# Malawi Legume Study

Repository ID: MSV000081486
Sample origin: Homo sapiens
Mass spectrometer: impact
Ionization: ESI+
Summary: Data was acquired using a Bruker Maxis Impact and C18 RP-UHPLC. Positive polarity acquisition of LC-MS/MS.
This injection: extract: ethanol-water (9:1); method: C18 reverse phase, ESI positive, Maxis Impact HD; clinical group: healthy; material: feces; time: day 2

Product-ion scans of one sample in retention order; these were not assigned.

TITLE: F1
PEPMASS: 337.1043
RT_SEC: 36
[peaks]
126.091 | 43
143.002 | 42
156.077 | 121
178.067 | 46
181.089 | 186
215.019 | 49
276.069 | 48
284.107 | 51
306.034 | 48
317.078 | 42
319.088 | 52
321.064 | 45
335.153 | 48
337.102 | 999
$$$$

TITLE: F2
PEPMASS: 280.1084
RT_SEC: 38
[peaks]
84.045 | 187
85.030 | 98
104.054 | 120
119.006 | 108
125.094 | 79
133.033 | 160
136.075 | 100
145.052 | 73
150.058 | 999
151.064 | 73
152.055 | 125
216.068 | 170
262.077 | 168
269.093 | 75
$$$$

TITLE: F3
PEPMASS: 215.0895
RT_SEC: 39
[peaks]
84.960 | 42
116.072 | 234
120.078 | 37
123.100 | 51
143.049 | 36
156.063 | 55
157.138 | 50
163.025 | 51
167.067 | 36
168.097 | 36
186.060 | 37
186.082 | 46
190.968 | 52
215.091 | 999
$$$$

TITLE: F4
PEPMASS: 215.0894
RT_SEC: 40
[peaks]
75.045 | 48
84.045 | 64
116.070 | 72
120.080 | 48
152.109 | 60
168.098 | 60
173.115 | 64
176.002 | 66
185.049 | 78
191.030 | 62
193.098 | 50
208.028 | 54
213.125 | 54
215.090 | 999
$$$$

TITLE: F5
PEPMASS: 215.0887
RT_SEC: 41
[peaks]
114.049 | 81
116.075 | 90
129.093 | 81
130.088 | 78
137.101 | 96
141.104 | 75
155.115 | 108
157.077 | 108
169.014 | 63
172.101 | 72
173.132 | 75
202.880 | 72
211.037 | 102
215.090 | 999
$$$$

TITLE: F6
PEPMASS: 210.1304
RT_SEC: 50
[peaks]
99.047 | 743
102.969 | 604
109.066 | 604
127.031 | 628
133.098 | 581
148.049 | 604
148.990 | 790
179.047 | 674
181.929 | 581
183.000 | 581
184.020 | 813
192.179 | 999
193.132 | 697
193.159 | 651
$$$$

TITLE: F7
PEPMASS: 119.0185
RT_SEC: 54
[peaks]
95.011 | 561
119.016 | 999
$$$$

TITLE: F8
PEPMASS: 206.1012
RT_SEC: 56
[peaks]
115.055 | 27
117.070 | 24
118.065 | 154
130.065 | 23
132.082 | 49
142.067 | 26
143.072 | 28
144.080 | 119
146.060 | 383
147.063 | 22
159.093 | 67
170.060 | 50
188.071 | 999
189.073 | 96
$$$$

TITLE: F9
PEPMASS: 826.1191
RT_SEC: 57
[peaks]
146.058 | 69
188.071 | 295
205.096 | 355
247.935 | 56
272.933 | 80
290.946 | 69
334.942 | 67
511.567 | 56
528.636 | 64
539.997 | 100
622.028 | 999
623.024 | 152
624.042 | 67
669.068 | 62
$$$$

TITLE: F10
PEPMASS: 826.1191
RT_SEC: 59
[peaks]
130.066 | 31
146.062 | 49
188.071 | 191
189.074 | 29
205.072 | 34
205.099 | 505
206.100 | 58
375.994 | 36
393.973 | 41
435.285 | 30
539.992 | 64
622.029 | 999
623.032 | 112
624.034 | 48
$$$$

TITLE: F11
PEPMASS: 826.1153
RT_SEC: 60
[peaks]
146.065 | 43
185.859 | 29
188.071 | 218
189.077 | 47
203.054 | 40
205.095 | 253
250.908 | 35
475.999 | 73
477.993 | 53
540.009 | 96
541.006 | 32
619.535 | 32
622.031 | 999
623.024 | 118
$$$$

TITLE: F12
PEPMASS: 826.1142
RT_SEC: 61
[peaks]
146.063 | 45
188.070 | 349
205.098 | 220
206.099 | 38
393.978 | 46
455.070 | 46
477.995 | 47
539.940 | 36
540.014 | 45
558.015 | 84
593.627 | 33
621.937 | 41
622.029 | 999
623.032 | 223
$$$$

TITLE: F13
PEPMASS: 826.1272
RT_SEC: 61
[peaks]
146.062 | 58
159.088 | 35
187.945 | 37
188.071 | 204
189.073 | 52
205.098 | 290
206.066 | 36
206.098 | 67
249.058 | 65
477.762 | 38
540.015 | 107
622.027 | 999
623.035 | 147
624.019 | 38
$$$$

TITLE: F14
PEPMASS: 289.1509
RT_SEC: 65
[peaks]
119.091 | 93
130.091 | 120
134.044 | 100
159.009 | 86
163.077 | 126
166.092 | 100
206.113 | 90
213.131 | 139
237.087 | 93
242.016 | 126
245.114 | 93
249.060 | 96
251.081 | 173
289.153 | 999
$$$$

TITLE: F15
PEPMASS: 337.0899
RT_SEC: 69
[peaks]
137.064 | 832
144.068 | 693
159.005 | 721
178.108 | 805
194.197 | 971
198.095 | 805
217.024 | 749
234.045 | 915
267.972 | 721
299.071 | 888
300.984 | 777
302.099 | 805
318.930 | 860
319.123 | 999
$$$$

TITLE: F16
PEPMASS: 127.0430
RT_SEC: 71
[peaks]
84.958 | 187
85.962 | 76
98.059 | 79
99.920 | 52
102.966 | 79
109.037 | 81
111.885 | 90
125.069 | 43
127.041 | 999
$$$$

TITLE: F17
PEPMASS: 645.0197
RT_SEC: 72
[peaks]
149.057 | 243
270.973 | 243
302.165 | 261
315.025 | 243
357.317 | 261
410.293 | 392
462.000 | 252
471.418 | 261
497.159 | 261
511.032 | 327
545.029 | 252
553.140 | 261
554.529 | 271
645.016 | 999
$$$$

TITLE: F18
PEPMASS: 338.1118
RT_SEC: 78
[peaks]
125.057 | 145
170.974 | 163
187.072 | 180
200.025 | 168
217.099 | 186
227.891 | 209
258.937 | 215
266.082 | 197
291.124 | 157
294.984 | 261
295.916 | 151
326.919 | 174
336.100 | 215
338.110 | 999
$$$$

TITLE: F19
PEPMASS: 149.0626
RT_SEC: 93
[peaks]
97.007 | 81
100.029 | 75
105.961 | 69
119.942 | 66
121.020 | 90
122.019 | 96
125.961 | 135
127.014 | 84
130.086 | 54
132.012 | 123
136.927 | 66
143.028 | 81
149.060 | 999
$$$$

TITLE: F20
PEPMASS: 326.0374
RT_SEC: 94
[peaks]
157.055 | 115
218.014 | 142
233.032 | 220
246.051 | 173
248.987 | 234
249.035 | 119
261.034 | 183
262.034 | 132
266.005 | 139
279.997 | 271
295.020 | 159
308.024 | 207
324.337 | 132
326.042 | 999
$$$$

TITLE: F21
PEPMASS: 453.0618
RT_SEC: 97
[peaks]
162.054 | 132
210.049 | 105
218.018 | 93
236.027 | 154
238.038 | 201
246.021 | 137
256.045 | 184
264.016 | 215
264.256 | 98
273.018 | 103
282.031 | 999
283.035 | 247
300.040 | 127
453.059 | 698
$$$$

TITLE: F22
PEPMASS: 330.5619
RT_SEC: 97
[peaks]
149.060 | 53
162.055 | 999
163.060 | 53
190.050 | 119
202.016 | 71
208.060 | 191
228.053 | 50
238.040 | 122
246.009 | 89
256.051 | 59
264.017 | 127
282.028 | 363
283.031 | 99
300.042 | 103
$$$$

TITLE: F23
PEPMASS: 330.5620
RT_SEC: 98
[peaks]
149.060 | 113
162.055 | 999
163.059 | 121
190.050 | 206
192.038 | 68
202.022 | 73
208.060 | 251
210.040 | 113
220.030 | 125
238.037 | 81
256.056 | 58
264.022 | 115
282.028 | 675
300.039 | 75
$$$$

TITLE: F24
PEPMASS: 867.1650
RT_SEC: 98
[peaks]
210.047 | 47
246.009 | 97
264.018 | 199
282.028 | 395
283.033 | 43
300.041 | 120
453.061 | 999
454.063 | 195
455.069 | 53
471.075 | 451
472.077 | 151
660.118 | 365
661.116 | 168
662.110 | 43
$$$$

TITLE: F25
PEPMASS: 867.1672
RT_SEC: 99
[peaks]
202.014 | 54
264.021 | 246
282.029 | 489
283.038 | 70
359.042 | 45
453.013 | 58
453.061 | 999
454.065 | 269
471.072 | 471
472.077 | 90
552.580 | 44
660.113 | 295
661.112 | 108
662.101 | 46
$$$$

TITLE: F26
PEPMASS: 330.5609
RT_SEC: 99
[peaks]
147.045 | 163
149.060 | 367
162.054 | 999
163.057 | 74
190.051 | 280
208.061 | 205
210.042 | 96
211.049 | 78
220.024 | 81
238.037 | 115
246.005 | 135
254.036 | 73
282.030 | 758
283.027 | 122
$$$$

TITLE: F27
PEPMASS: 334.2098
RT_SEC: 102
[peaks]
86.098 | 176
119.050 | 278
147.043 | 563
148.040 | 193
171.165 | 91
188.175 | 619
189.966 | 95
204.102 | 637
228.084 | 102
276.099 | 106
281.028 | 95
282.025 | 401
300.032 | 95
334.209 | 999
$$$$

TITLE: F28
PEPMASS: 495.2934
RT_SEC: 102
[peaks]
129.137 | 616
155.118 | 999
161.066 | 449
163.036 | 500
221.067 | 466
229.202 | 483
288.045 | 483
297.955 | 549
379.023 | 716
383.456 | 632
404.337 | 483
412.361 | 500
436.249 | 766
493.284 | 533
$$$$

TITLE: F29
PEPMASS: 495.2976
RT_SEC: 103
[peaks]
121.032 | 85
140.063 | 99
155.119 | 196
223.077 | 82
229.206 | 213
253.087 | 88
254.086 | 108
263.979 | 123
339.217 | 85
460.479 | 93
466.272 | 105
466.986 | 88
493.277 | 231
495.298 | 999
$$$$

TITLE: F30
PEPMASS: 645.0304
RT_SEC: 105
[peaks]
138.055 | 764
271.983 | 764
305.113 | 940
337.103 | 705
342.101 | 793
401.745 | 705
404.867 | 823
440.990 | 764
470.345 | 881
472.974 | 705
473.801 | 705
498.944 | 999
519.032 | 852
540.989 | 852
$$$$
